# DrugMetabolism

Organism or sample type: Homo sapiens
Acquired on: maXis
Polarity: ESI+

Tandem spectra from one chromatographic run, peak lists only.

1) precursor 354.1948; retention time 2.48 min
120.0816[100]
175.1193[30]
254.1592[26]
322.1880[19]
162.1118[13]
348.1874[13]
195.1095[13]
210.1253[12]
237.1361[12]
209.1365[11]
176.1138[11]
321.6749[10]
121.0857[9]
351.2131[7]
158.0953[7]
217.1334[7]
305.1644[7]
112.0884[7]
194.1276[6]
293.0152[6]
157.1099[6]
274.1536[6]
167.1145[5]
327.1647[5]
151.1256[5]
121.0662[5]

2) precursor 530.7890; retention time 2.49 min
530.7865[100]
522.2814[10]
112.0870[8]
506.2830[6]
523.2957[5]
136.0786[5]
166.0828[5]
237.1332[5]
501.2480[4]
217.1045[4]
347.6880[4]
366.1390[4]
86.1001[4]
144.0889[4]
192.1131[4]
304.9113[4]
403.2606[4]
516.2892[4]
209.1377[4]
121.0857[4]
158.1130[4]
297.1540[4]
360.2039[3]
190.0979[3]
453.2424[3]
439.9035[3]
494.0060[3]
496.2975[3]
126.1058[3]
299.1393[3]
314.1508[3]
331.1257[3]
175.1183[3]
252.1337[3]
294.0058[3]
444.8139[3]

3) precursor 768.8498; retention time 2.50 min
768.8506[100]
645.3276[28]
758.4095[27]
765.7408[27]
187.0689[25]
646.3348[17]
159.0779[16]
445.2505[14]
644.0220[12]
274.0988[12]
460.1587[12]
446.2540[12]
574.2964[11]
764.5435[11]
182.0847[11]
575.2939[11]
181.1038[11]
275.1073[10]
442.1581[10]
543.2011[9]
633.3048[9]
221.0802[9]
246.1078[9]
255.1330[9]
432.1707[9]
620.2601[9]
750.8214[9]
760.0703[9]
121.0279[9]
348.1312[9]
691.3251[9]
669.6261[8]
759.8480[8]
760.4117[8]
255.1056[8]
596.2711[8]

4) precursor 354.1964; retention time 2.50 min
120.0824[100]
210.1263[69]
254.1596[62]
348.1892[58]
322.1872[55]
176.1086[32]
351.2068[31]
252.1346[29]
175.1176[27]
115.0879[25]
245.1293[24]
195.1155[23]
323.1870[21]
190.0889[20]
237.1368[20]
332.1645[18]
217.1283[18]
157.0999[17]
222.1364[17]
348.8582[17]
321.1890[16]
262.1606[16]
207.1131[15]
239.1093[15]
193.0941[14]
121.0851[13]
272.1379[13]
165.1023[12]

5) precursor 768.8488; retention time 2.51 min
768.8483[100]
645.3314[15]
760.3423[12]
632.2116[11]
274.1030[8]
574.3004[8]
445.2516[7]
675.8063[6]
460.1680[6]
758.4098[6]
187.0719[5]
759.8393[5]
246.1046[5]
732.1710[4]
738.0358[4]
751.6753[4]
666.8145[4]
415.1495[4]
517.1606[4]
684.3671[3]
446.2693[3]
350.8872[3]
398.1435[3]
737.8871[3]
391.1640[3]
135.0015[3]
326.1049[3]
442.1618[3]
459.1663[3]
471.2164[3]
204.0954[3]
315.1308[3]
645.0320[3]
657.8089[3]
706.3174[3]
761.2747[3]

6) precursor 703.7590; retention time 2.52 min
644.0062[100]
274.0929[51]
186.0756[24]
645.0189[17]
292.1101[13]
201.1189[12]
138.0580[11]
144.0651[11]
204.0869[9]
215.0542[8]
86.0348[7]
611.0005[7]
652.3591[7]
524.8891[7]
123.0476[7]
644.9737[7]
510.2549[6]
557.3010[6]
602.3126[6]
692.3813[6]
665.8705[6]
193.0859[6]
607.9945[6]
611.3138[6]
202.1264[6]
353.1771[6]
656.1525[6]
173.1343[5]
209.0905[5]
534.2334[5]
592.8141[5]
300.1906[5]
455.7446[5]
320.6734[5]
486.2773[5]

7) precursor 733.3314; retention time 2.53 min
733.3328[100]
182.0813[66]
239.1038[58]
645.3392[52]
136.0774[49]
242.0843[36]
145.0608[32]
497.1994[28]
187.0745[21]
440.1787[20]
361.1431[19]
337.1461[19]
447.1742[19]
397.1414[18]
574.2964[18]
650.8484[17]
446.2513[15]
664.6372[15]
260.0824[14]
604.3235[14]
706.8720[14]
724.8337[12]
663.8320[12]
728.3735[12]

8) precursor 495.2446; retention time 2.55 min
495.2410[100]
437.2365[12]
96.9265[8]
366.1391[7]
254.1609[6]
203.0694[5]
320.1559[5]
476.2080[5]
86.0975[5]
276.9259[5]
439.1278[5]
235.9937[5]
345.0002[5]
252.9991[4]
378.9806[4]
384.9313[4]
206.9292[3]
408.8351[3]
334.8914[3]

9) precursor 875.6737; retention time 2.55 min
873.8763[100]
270.1456[22]
542.8571[17]
413.2485[17]
414.2325[17]
274.0920[17]
184.1539[16]
256.9088[15]
727.3878[15]
848.1455[15]
244.1072[15]
299.1840[13]
770.2187[13]
197.0830[13]
676.3584[13]
644.7836[12]
204.0858[12]
341.1643[12]
292.1003[11]
383.1685[11]
766.1671[11]
850.9662[11]
219.1344[11]
186.0783[11]
745.7762[11]
549.1966[10]
689.0328[10]
398.2108[10]
497.1983[10]
568.7024[10]
710.6644[10]
480.1081[10]
740.2642[10]
674.3604[10]
253.0856[9]
337.1444[9]

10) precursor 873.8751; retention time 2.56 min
873.8724[100]
383.1525[8]
644.0067[7]
317.1746[6]
625.7868[6]
871.2776[6]
602.3359[5]
683.3086[5]
259.0951[5]
696.4755[5]
815.5338[5]
382.1535[4]
499.1938[4]
866.8763[4]
379.1829[4]
777.4099[4]
206.2233[4]
326.2088[4]
556.3173[4]
750.3548[4]
339.1086[4]
413.2357[4]
484.9706[4]
842.1675[4]
865.3723[4]
156.0816[4]
211.1284[4]
345.1182[4]
730.9064[4]
143.0588[4]
290.0764[4]
492.8653[4]
723.2552[4]
856.8718[4]
740.2648[4]
795.3113[4]

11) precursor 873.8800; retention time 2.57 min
873.8695[100]
413.2383[29]
497.2017[15]
527.2838[13]
675.3381[13]
612.2349[12]
595.3019[11]
741.3206[10]
194.9043[10]
344.1188[9]
674.3296[9]
259.1152[9]
177.1050[9]
414.2408[9]
213.8673[9]
292.1012[9]
448.2242[9]
722.9334[8]
746.8273[8]
792.8971[8]
274.0922[8]
669.3376[8]
686.4207[8]
869.3383[8]
135.0073[8]
197.0410[8]
671.9153[8]
758.5601[8]
831.3469[8]
194.9341[7]
280.1938[7]
501.0825[7]
509.8663[7]
594.2068[7]
812.8414[7]
316.1864[7]

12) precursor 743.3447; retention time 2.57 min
737.9933[100]
497.1996[67]
733.6324[49]
337.1582[45]
695.8740[45]
560.6165[42]
694.3737[40]
725.7428[40]
213.0940[38]
644.0027[37]
461.0933[35]
524.8793[34]
267.1341[31]
354.1800[31]
512.2510[30]
256.0985[29]
386.2195[29]
645.0203[28]
687.3527[28]
364.1069[27]
430.8537[27]
434.1811[27]
630.7693[26]
664.8167[26]
737.6316[26]
310.9990[25]
357.4055[25]
687.9972[25]
725.9888[25]
240.1359[25]
387.1783[25]
403.1497[25]
652.3574[25]
153.1040[24]
502.2437[24]
679.3588[24]

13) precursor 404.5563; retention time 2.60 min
288.2027[100]
251.1515[58]
86.0985[55]
401.2848[49]
175.1201[45]
173.1286[44]
271.1797[39]
398.8891[26]
166.0636[26]
130.0693[26]
201.1237[26]
234.1228[24]
360.8570[24]
318.1495[23]
348.6739[19]
252.1517[19]
159.0932[19]
245.1620[18]
402.2823[18]
253.1678[17]
324.1432[17]
289.2103[16]
304.1512[16]
110.0715[16]
299.1001[16]
383.6891[16]
383.1950[14]
313.1544[13]
223.1541[13]
327.1516[12]
319.1568[11]
246.1097[11]
156.1143[10]
392.8947[10]
199.1805[10]
131.0842[10]

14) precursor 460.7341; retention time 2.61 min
263.1394[100]
264.1418[26]
378.1933[23]
254.1610[9]
350.1716[8]
217.1346[7]
452.2335[7]
369.7034[7]
321.1693[6]
166.0872[6]
306.6662[5]
294.1700[5]
363.1952[5]
114.0948[5]
369.1999[5]
320.6656[5]
120.0845[4]
453.2220[4]

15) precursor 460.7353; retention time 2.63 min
263.1396[100]
264.1425[28]
378.1939[15]
460.7318[14]
350.1682[12]
451.7294[10]
424.2291[8]
209.1369[6]
254.1684[6]
355.1922[6]
369.1919[6]
378.6961[5]
330.1646[5]
355.6987[5]
320.6740[4]
157.0979[4]
140.0805[4]
444.2186[4]

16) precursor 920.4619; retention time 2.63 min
920.4553[100]
132.9890[14]
780.7986[12]
905.4327[12]
185.1376[11]
583.9982[10]
238.1444[9]
133.9832[9]
771.1857[9]
787.7734[9]
791.3781[8]
875.8602[8]
617.3059[8]
617.7400[8]
748.7964[7]
290.1494[7]
634.8407[7]
689.1908[7]
737.7791[7]
659.3086[7]
780.6881[7]
136.0099[7]
431.1383[7]
840.4103[7]
443.2367[6]
682.6768[5]
734.7662[5]
897.7513[5]
620.7531[5]
228.1297[5]
782.5932[5]
408.1451[5]
886.9459[4]

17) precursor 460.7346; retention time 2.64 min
263.1407[100]
460.7356[21]
264.1424[21]
350.1764[11]
452.2307[8]
378.6951[7]
120.0821[7]
355.1873[6]
307.1571[6]
364.2095[5]
424.2338[5]
186.0984[5]
240.1327[5]
263.0627[5]
378.1942[5]
254.1660[5]
369.6833[5]
320.6530[4]

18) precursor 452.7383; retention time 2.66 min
263.1406[100]
452.7377[26]
361.1877[21]
264.1397[13]
350.1751[11]
370.2001[10]
195.1113[9]
185.0926[8]
194.1355[8]
278.1587[7]
157.1042[6]
254.1594[6]
263.1063[6]
237.1362[6]
361.7098[6]
321.6682[6]
307.9112[5]
373.1824[5]
443.7327[4]
166.0849[4]
313.1642[4]
327.1813[4]
322.1553[4]
444.2300[4]
266.1045[4]

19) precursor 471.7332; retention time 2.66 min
86.0983[100]
132.1049[59]
296.1547[22]
110.0738[21]
324.1403[17]
341.1384[15]
201.1309[15]
456.7048[14]
245.1838[12]
448.7130[10]
350.6596[9]
246.1991[9]
435.1781[9]
406.6852[9]
364.2091[9]
216.1575[8]
261.1030[8]
254.7934[8]
457.2036[8]
418.6805[8]
453.1852[8]
87.1010[7]
133.1012[7]
349.1635[7]
189.0117[7]
397.6736[7]
458.7053[7]
387.9429[7]
212.1019[7]
456.1292[7]
93.0437[6]
353.1691[6]
130.0661[6]
203.0233[6]
251.1314[6]
297.1309[6]

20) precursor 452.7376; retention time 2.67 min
263.1394[100]
264.1437[16]
452.7416[15]
370.1973[13]
350.1695[10]
120.0831[9]
361.1946[9]
443.7270[8]
312.6631[6]
321.6761[6]
370.7012[6]
408.2309[6]
371.2091[5]
237.1350[4]

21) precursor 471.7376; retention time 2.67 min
86.0977[100]
132.1029[71]
324.1439[48]
296.1479[35]
457.2054[22]
245.1906[19]
133.1061[18]
448.1875[18]
397.6858[15]
454.1835[15]
384.2001[14]
247.1030[13]
406.1862[12]
448.6910[12]
350.8946[11]
453.1922[11]
397.1840[10]
341.1442[10]
300.8303[9]
292.1315[9]
325.1309[9]
374.6567[9]
375.1567[9]
417.6785[9]
458.1608[9]
131.0816[8]
456.7029[8]
199.1780[8]
87.1028[8]
173.1263[8]
174.1315[8]
383.1733[8]
170.0623[8]
195.0948[8]
294.1413[8]
321.1727[8]

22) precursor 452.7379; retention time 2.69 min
263.1397[100]
264.1422[16]
370.1964[12]
452.7370[9]
321.6714[8]
350.1723[8]
254.1624[6]
322.1713[6]
312.6690[6]
444.2274[5]
370.7005[5]
408.2336[4]
237.1324[4]
361.1927[4]

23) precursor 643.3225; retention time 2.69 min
173.1302[100]
201.1233[56]
272.1569[41]
643.3249[40]
261.1683[33]
466.1323[31]
504.6676[30]
515.7656[29]
345.1338[27]
491.0303[27]
519.1221[26]
315.1627[25]
386.9963[23]
200.1401[22]
366.8642[22]
641.3251[22]
464.7173[21]
486.2812[21]
425.2508[21]
472.1988[21]
504.9225[21]
626.8193[21]
515.2850[20]
594.1169[20]
451.1923[19]
580.9636[19]
211.1205[18]
475.9311[18]
537.2764[18]
539.6284[18]
544.6193[18]
545.3223[18]
396.1890[17]
546.8964[17]

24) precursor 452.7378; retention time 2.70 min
263.1389[100]
452.7386[29]
264.1477[21]
408.2338[9]
370.1994[9]
120.0826[8]
350.1712[8]
321.6778[7]
361.1924[7]
185.0938[6]
443.7354[6]
312.6674[5]
356.6961[5]
322.1710[4]

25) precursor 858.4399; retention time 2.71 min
252.1348[100]
186.1256[91]
856.8379[78]
853.6166[72]
742.4282[69]
166.0637[68]
800.3668[66]
400.0007[62]
499.7523[62]
274.0981[60]
689.7589[57]
819.6382[56]
801.9929[54]
796.3942[53]
528.2442[51]
711.7431[51]
783.1496[51]
808.0364[51]
652.5962[50]
747.2335[50]
80.9503[49]
240.0963[49]
427.2308[49]
492.2036[49]
694.7667[49]
770.8754[47]
502.2418[44]
655.3276[40]
796.1442[40]
822.9109[40]
363.0140[38]

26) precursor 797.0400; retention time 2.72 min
795.3989[100]
795.2060[70]
794.9982[29]
762.0988[13]
577.2896[12]
692.6610[12]
263.1451[11]
705.7628[10]
769.9276[10]
717.3727[9]
577.7709[9]
527.7460[8]
324.1313[8]
657.7770[8]
705.8621[8]
191.1318[7]
203.0669[7]
397.1717[7]
110.0718[7]
765.6018[7]
244.0878[7]
336.2030[7]
703.0724[7]
705.3398[7]
183.0734[7]
293.1935[7]
738.0421[7]
577.2492[7]
741.3520[7]
526.2955[6]
642.3320[6]
749.4781[6]
793.1862[6]

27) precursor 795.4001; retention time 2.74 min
795.4012[100]
264.1424[29]
311.1360[21]
577.7700[20]
263.1379[19]
657.7296[19]
422.2002[17]
127.0870[16]
578.2518[16]
738.3651[15]
547.1202[15]
713.0220[14]
446.2173[14]
786.2000[13]
688.6455[12]
211.1310[12]
651.2880[12]
631.6827[11]
644.0220[11]
694.0555[11]
346.1799[11]
479.2125[11]
702.7517[11]
788.8893[11]
218.0811[11]
514.0069[10]
577.2749[10]
748.7329[10]
787.9139[10]

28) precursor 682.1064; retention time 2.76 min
682.0997[100]
539.9258[28]
554.8290[16]
555.3365[16]
605.7964[15]
263.1349[13]
577.7803[12]
155.0805[11]
498.7880[11]
577.2985[10]
203.0604[10]
498.2892[9]
504.2863[9]
627.2901[9]
447.1801[8]
244.1237[8]
595.8427[8]
528.2493[8]
678.6652[8]
127.0849[7]
213.0923[7]
527.7270[7]
529.2398[7]
632.3471[7]
633.2313[7]
663.3043[7]
137.1101[7]
499.7657[7]
555.8414[7]
596.8627[7]

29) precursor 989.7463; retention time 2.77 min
989.7427[100]
916.9875[21]
924.2252[20]
935.1355[18]
819.1608[13]
924.7189[12]
152.1067[12]
930.1541[10]
831.1902[10]
831.4315[10]
311.1381[10]
923.9702[10]
838.4588[9]
896.8849[9]
849.4698[9]
920.4238[9]
925.2076[9]
242.1524[9]
382.1906[9]
862.8691[9]
934.8034[9]
400.1972[9]
451.8077[9]
849.1862[9]
858.4506[9]
887.3852[9]
327.1709[8]
985.4822[8]
883.6948[8]
957.4886[8]
144.0638[8]
262.1576[8]
849.9332[8]
889.6997[8]
890.6816[8]
979.4153[8]

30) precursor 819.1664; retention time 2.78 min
819.1671[100]
577.2664[52]
728.0409[37]
617.7855[29]
800.9898[29]
591.6249[28]
769.8912[26]
607.3026[25]
809.8513[24]
578.7736[23]
778.3932[22]
761.3453[21]
682.0167[20]
235.1083[19]
261.0495[19]
744.4070[19]
772.3911[19]
205.1086[19]
480.1214[18]
486.8694[18]
624.3093[18]
528.7376[17]
616.9070[17]
440.1439[17]
692.7564[17]
313.0360[16]
482.9065[16]
700.0733[16]
527.7499[16]
742.3867[16]
793.3716[16]

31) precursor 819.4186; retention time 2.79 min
819.4247[100]
577.7761[26]
812.7886[19]
263.1412[19]
527.7485[19]
391.4595[17]
235.0917[17]
527.0568[16]
577.2709[16]
581.9633[16]
742.3776[16]
810.3106[16]
670.9881[16]
616.9791[16]
149.0209[15]
257.1365[15]
384.9741[14]
614.8917[14]
658.9313[14]
769.9015[14]
815.1622[14]
358.2133[14]
446.2088[14]
457.9727[14]
515.1035[14]
731.8530[14]
809.9116[14]
701.3629[13]

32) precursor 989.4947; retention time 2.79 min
989.4956[100]
917.2098[16]
933.4494[13]
818.4127[10]
568.0003[9]
607.0736[9]
528.7392[8]
842.4459[8]
923.7142[8]
985.7118[8]
453.9597[8]
263.1350[7]
849.9249[7]
389.2119[7]
873.8652[7]
912.5259[7]
952.1057[7]
897.7957[7]
798.9023[7]
801.8579[7]
316.9976[7]
703.9872[7]
80.9382[6]
534.9608[6]
776.7463[6]
967.8545[6]
433.2430[6]
982.7781[6]
213.0868[6]
355.1674[6]
443.2132[6]
452.7158[6]
642.8696[6]
930.6318[6]
946.7258[6]
199.1244[5]

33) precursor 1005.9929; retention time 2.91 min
1005.9786[100]
1002.1199[27]
808.8891[26]
189.0527[25]
809.3972[22]
263.1402[22]
368.0450[20]
862.2982[19]
293.2134[17]
364.1758[17]
464.2005[17]
505.4223[17]
721.9000[17]
888.9590[17]
423.1472[16]
592.2884[15]
328.9049[14]
731.8317[14]
898.6909[14]
842.2720[13]
498.9397[13]
836.8226[13]
310.1560[12]
367.2365[12]
809.2848[12]
861.3208[12]
379.6787[12]
764.3439[12]
809.8683[12]
468.6663[11]
899.9543[11]
1002.0120[11]
797.2202[11]
944.5925[11]
479.2361[10]
706.3227[10]

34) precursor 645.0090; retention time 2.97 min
645.0149[100]
641.8641[59]
498.8954[40]
622.3372[37]
466.3163[34]
270.1175[33]
265.2018[30]
431.9575[30]
562.0191[30]
504.9171[27]
499.5641[25]
416.2427[24]
494.9019[22]
574.8278[22]
625.3719[22]
220.9702[21]
530.2533[21]
500.8050[20]
406.9568[19]
278.1529[19]
465.2912[19]
80.9527[16]
403.2138[16]
318.9016[14]
563.9091[13]
549.4631[12]

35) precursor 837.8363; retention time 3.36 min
343.2087[100]
187.1450[38]
328.2236[34]
215.1384[24]
837.8324[16]
101.0727[13]
427.2958[12]
344.2074[12]
217.1326[11]
201.1239[9]
185.1709[9]
86.0994[9]
245.1318[8]
376.1942[7]
239.1186[7]
213.1605[6]
278.1270[6]
574.3551[6]
188.1491[6]
358.2149[5]
489.2786[5]
254.1601[5]
603.3221[5]
793.7238[5]
529.7870[5]
219.1551[5]
277.1129[5]
794.8138[5]
793.3909[5]
703.4180[5]
782.4190[5]
829.0820[5]
505.2812[5]
329.2275[5]
828.4479[5]
428.3008[4]

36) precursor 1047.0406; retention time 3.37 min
343.2086[100]
1047.0410[44]
328.2241[21]
215.1418[21]
990.5511[17]
272.1705[14]
954.0148[13]
376.1872[11]
1043.0789[10]
1043.1997[9]
669.6353[8]
997.8311[8]
952.3981[8]
1044.2494[8]
553.7613[8]
471.3567[8]
935.6652[8]
281.1112[7]
505.6893[7]
975.8837[7]
221.1153[7]
586.3306[7]
993.4817[7]
1043.8351[7]
126.0572[6]
575.7614[6]
974.2053[6]
1016.8432[6]

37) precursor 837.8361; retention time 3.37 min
343.2083[100]
328.2211[33]
837.8354[30]
344.2121[24]
187.1444[23]
215.1395[21]
427.2903[16]
376.1845[11]
272.1704[11]
217.1348[10]
257.1235[9]
185.1638[9]
277.1302[9]
188.1462[8]
120.0805[7]
228.1304[6]
261.1588[6]
169.1334[5]
84.0475[5]
273.1794[5]
489.2751[5]
505.2865[5]
785.4838[5]
632.2978[5]
834.6151[5]
233.1653[4]
392.2096[4]
251.1266[4]
834.0278[4]
326.1799[4]
329.2217[4]
731.3678[4]
465.7727[4]
703.4181[4]

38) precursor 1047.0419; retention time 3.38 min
343.2108[100]
328.2200[34]
1047.0417[31]
215.1409[30]
1042.5176[23]
120.0811[21]
256.0891[18]
427.2907[18]
344.2051[18]
277.1194[15]
945.7487[15]
627.2979[15]
1042.8473[14]
579.7630[14]
201.1243[13]
1032.2145[13]
205.0838[13]
1038.7991[12]
219.1537[11]
245.1275[11]
542.5369[11]
961.6739[11]
997.9245[11]
1026.7952[11]
802.4648[10]
599.2910[10]
941.2224[10]
1021.0131[10]
1034.8962[10]
877.2526[10]
86.0966[10]
408.2163[10]
376.1779[9]

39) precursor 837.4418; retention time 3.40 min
343.2086[100]
187.1459[35]
215.1399[32]
328.2254[31]
427.2906[14]
344.2080[11]
277.1206[9]
272.1707[8]
257.1237[8]
794.8155[8]
245.1306[7]
428.2975[7]
504.2445[7]
795.0065[6]
795.2066[6]
120.0841[6]
376.1904[6]
693.0175[6]
228.1328[5]
326.1812[5]
574.3680[5]
249.1231[5]
188.1510[5]
358.2125[5]
703.4045[5]
86.0982[5]
837.4333[5]
794.9307[5]
505.2642[4]
802.4487[4]
521.9065[4]
794.6048[4]

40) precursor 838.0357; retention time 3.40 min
343.2093[100]
215.1396[35]
187.1454[23]
344.2126[20]
328.2180[19]
277.1154[9]
427.2879[9]
838.0382[9]
217.1372[8]
272.1672[7]
703.4119[7]
247.1434[6]
793.7323[6]
358.2186[6]
188.1463[5]
504.2435[5]
216.1442[5]
345.2114[5]
245.1277[5]
428.2803[5]
197.1329[4]
249.1255[4]
254.1625[4]
782.6407[4]
